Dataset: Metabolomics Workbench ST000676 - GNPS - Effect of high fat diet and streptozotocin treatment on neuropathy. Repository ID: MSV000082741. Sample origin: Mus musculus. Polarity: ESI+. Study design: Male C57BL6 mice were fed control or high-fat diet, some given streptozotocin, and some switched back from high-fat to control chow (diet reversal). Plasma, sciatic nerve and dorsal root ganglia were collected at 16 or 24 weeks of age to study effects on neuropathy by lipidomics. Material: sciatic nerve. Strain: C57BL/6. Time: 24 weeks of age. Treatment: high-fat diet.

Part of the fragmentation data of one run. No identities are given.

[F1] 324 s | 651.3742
59.0625 3%
88.1123 4%
119.0815 1%
131.0817 1%
144.0508 1%
159.0782 10%
163.1091 2%
175.0090 4%
175.0302 1%
215.1404 9%
231.0765 7%
251.1078 9%
253.1255 15%
287.1437 2%
287.1628 1%
309.1829 4%
336.2765 2%
365.2375 3%
373.2735 3%
521.4155 3%
539.2344 2%
539.2578 9%
595.3193 60%
616.4864 8%
633.4719 6%
634.4243 2%
634.4525 11%
651.3804 100%

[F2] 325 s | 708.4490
88.1126 12%
430.2424 1%
525.4945 1%
621.3410 8%
649.4967 3%
691.5086 1%
706.1915 1%
708.4426 100%

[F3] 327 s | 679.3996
59.0626 9%
184.0726 100%
185.0758 16%
621.3308 3%
677.3426 3%

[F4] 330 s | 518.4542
88.1129 24%
431.3418 2%
431.3585 11%
435.2719 3%
483.3507 3%
486.3462 7%
486.3664 19%
501.4099 2%
508.3742 2%
518.4513 100%

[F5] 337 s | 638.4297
88.1130 9%
223.0537 2%
271.2074 2%
279.1146 3%
335.1749 3%
397.0548 1%
453.1123 3%
453.1315 2%
509.1864 16%
565.2452 15%
621.3085 100%
638.4310 58%

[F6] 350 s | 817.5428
137.0732 2%
163.1109 4%
179.1053 7%
184.0723 33%
185.0764 3%
217.1588 2%
219.1738 59%
235.1715 5%
336.2002 2%
364.1845 5%
470.2335 11%
521.3268 2%
526.2894 9%
554.3571 4%
564.3322 3%
576.2711 4%
582.3356 3%
582.3669 5%
601.5826 4%
619.5767 5%
628.5358 11%
632.3400 8%
632.5563 2%
637.5983 9%
688.3903 20%
730.5352 14%
744.4521 11%
758.5488 2%
759.5624 60%
772.5284 5%
799.6531 27%
800.5195 7%
800.5598 3%
817.5342 100%

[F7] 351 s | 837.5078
651.5331 15%
652.5362 100%
696.5025 3%

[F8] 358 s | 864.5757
184.0718 9%
678.5533 2%
679.5643 78%
806.5679 100%
864.5805 90%

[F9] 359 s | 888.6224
184.0715 10%
589.3676 1%
628.5331 2%
703.5647 15%
703.6737 1%
828.5037 1%
830.5665 100%

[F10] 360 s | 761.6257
184.0731 36%
185.0768 3%
576.5061 4%
620.5341 3%
685.5640 1%
703.5741 100%

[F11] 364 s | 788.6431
184.0728 2%
247.2418 1%
265.2522 5%
339.2892 6%
352.2843 6%
419.2551 1%
506.2867 2%
524.2980 2%
601.6133 3%
603.5325 100%
604.5620 2%
604.9506 3%
605.1458 6%
605.3327 1%
605.5141 3%
647.5020 20%
786.0256 2%

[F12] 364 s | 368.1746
81.0703 46%
101.0636 38%
161.1231 16%
199.9600 36%
243.2073 79%
247.2342 100%
273.2602 42%
350.3430 71%

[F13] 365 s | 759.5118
184.0717 100%
185.0755 22%
186.0762 12%
262.2530 5%
361.2730 11%
362.2758 13%
398.2449 9%
399.2449 8%
544.5058 12%
562.5134 17%
591.5395 4%
603.5356 5%
605.5485 10%
618.4966 9%
618.5215 5%
724.5670 73%
727.5363 6%
742.5829 54%
757.1274 4%

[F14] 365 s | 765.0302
184.0721 9%
203.1782 1%
330.2794 1%
337.2715 12%
338.2768 2%
579.5191 1%
603.5333 3%
623.5012 100%
624.5055 56%
706.5350 41%
707.5397 12%
725.5532 1%
765.0275 5%

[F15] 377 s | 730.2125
86.0980 1%
125.0011 2%
184.0737 100%
185.0792 10%
264.2707 2%
308.2952 6%
310.3092 7%
534.5185 1%
546.4648 2%
550.5233 1%
588.4862 3%
588.5102 2%
589.5076 7%
668.5094 1%
712.5229 2%
712.5513 2%
712.5759 5%
712.5956 3%
713.5379 1%

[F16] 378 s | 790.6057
184.0732 16%
264.2690 1%
603.5340 2%
604.5370 4%
605.5483 83%
610.5884 1%
649.5187 25%
732.5533 100%

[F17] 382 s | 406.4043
125.0051 3%
203.1733 7%
264.2683 10%
371.3632 28%
388.3966 6%
406.4082 100%

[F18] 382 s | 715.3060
155.0039 6%
184.0677 19%
264.2699 3%
314.2771 11%
517.4948 22%
534.5324 3%
535.5134 6%
535.5363 6%
573.4675 9%
573.4894 27%
574.4513 18%
574.4875 100%
575.4759 12%
575.4986 19%
575.5313 18%
600.4724 6%
600.4995 38%
600.5231 40%
697.5703 10%
697.5906 20%
698.4619 10%
698.5045 30%

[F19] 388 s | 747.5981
184.0728 74%
185.0748 7%
339.2869 3%
340.2931 3%
550.4933 3%
567.5507 4%
585.5612 6%
603.5382 7%
604.5377 100%
606.5509 10%
730.5463 10%

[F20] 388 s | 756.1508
86.1000 4%
184.0725 86%
185.0778 6%
262.2542 11%
276.2676 4%
546.5198 8%
558.5246 23%
572.4791 5%
576.5325 18%
594.5411 8%
600.5168 19%
614.5433 5%
630.5539 3%
696.4694 24%
697.4580 4%
721.5101 4%
731.5940 6%
731.6243 5%
738.5818 100%
753.5910 15%
754.1695 4%

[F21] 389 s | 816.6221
184.0733 12%
389.3058 2%
631.5666 67%
675.5355 34%
758.5706 100%

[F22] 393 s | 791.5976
184.0730 4%
605.5495 17%
606.5524 100%
650.5209 7%
733.5535 1%

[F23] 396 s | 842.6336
184.0729 10%
656.5723 1%
657.5786 26%
701.5480 2%
784.5842 100%

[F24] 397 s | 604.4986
95.0909 2%
133.0973 6%
147.1111 3%
215.1806 7%
231.1637 10%
307.2246 10%
307.2388 3%
337.2686 100%
339.2825 8%
339.2950 13%
441.3337 5%
569.3503 10%
569.4337 12%
569.4607 57%
587.4581 44%

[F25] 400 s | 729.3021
184.0744 11%
252.2726 2%
253.2716 3%
264.2677 25%
265.2709 15%
266.2740 1%
282.2767 3%
283.2817 3%
284.2893 2%
339.2812 2%
340.2892 1%
444.3425 1%
518.5359 2%
530.5097 4%
531.5357 13%
533.5438 2%
548.5400 22%
549.5447 41%
566.5491 6%
566.5741 1%
567.5480 17%
588.5326 3%
670.4510 1%
710.5939 25%
711.5173 1%
711.5965 100%
727.3260 1%

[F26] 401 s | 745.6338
184.0736 6%
236.2371 2%
237.2402 1%
252.2695 1%
264.2673 9%
265.2728 6%
282.2798 1%
534.5239 1%
535.5276 5%
546.5250 5%
547.5255 28%
549.5440 3%
564.5342 7%
565.5365 33%
583.5435 3%
602.5243 2%
603.5290 1%
604.5293 8%
726.5910 2%
727.5906 100%

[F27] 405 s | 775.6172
119.0859 1%
131.0861 1%
133.1006 1%
145.1013 1%
184.0732 2%
292.2997 3%
293.3034 3%
305.2846 2%
306.2877 2%
339.2906 5%
340.2904 4%
354.2779 1%
355.2828 1%
385.2740 88%
386.2776 100%
390.2771 58%
391.2806 49%
464.3118 2%
465.3148 2%
508.2828 7%
509.2849 10%
633.5188 6%
634.5275 60%
757.5340 9%
773.0727 4%

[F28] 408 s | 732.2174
86.0985 1%
125.0008 3%
184.0732 100%
185.0744 5%
264.2697 3%
265.2752 4%
266.2755 2%
282.2847 1%
530.5280 1%
531.5190 1%
548.5443 4%
550.5414 3%
551.5392 7%
569.5588 3%
590.5261 4%
591.5323 4%
606.5599 1%
710.5861 1%
712.5865 1%
713.6009 20%
714.6070 7%

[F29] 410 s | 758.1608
86.0971 1%
124.9999 2%
184.0728 100%
185.0745 4%
339.2874 2%
560.5627 2%
726.5043 2%
726.5575 2%
733.6204 2%
740.6084 5%
740.6425 2%
755.6086 5%

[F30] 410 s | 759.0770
86.0955 2%
124.9997 3%
146.9834 1%
166.0705 1%
184.0720 100%
185.0746 13%
480.3090 1%
578.5377 3%
599.4999 2%
605.5657 1%
697.5067 1%
727.5508 1%
734.5877 1%
735.5673 3%
740.6041 5%
741.6050 1%
756.5535 6%
757.5681 5%
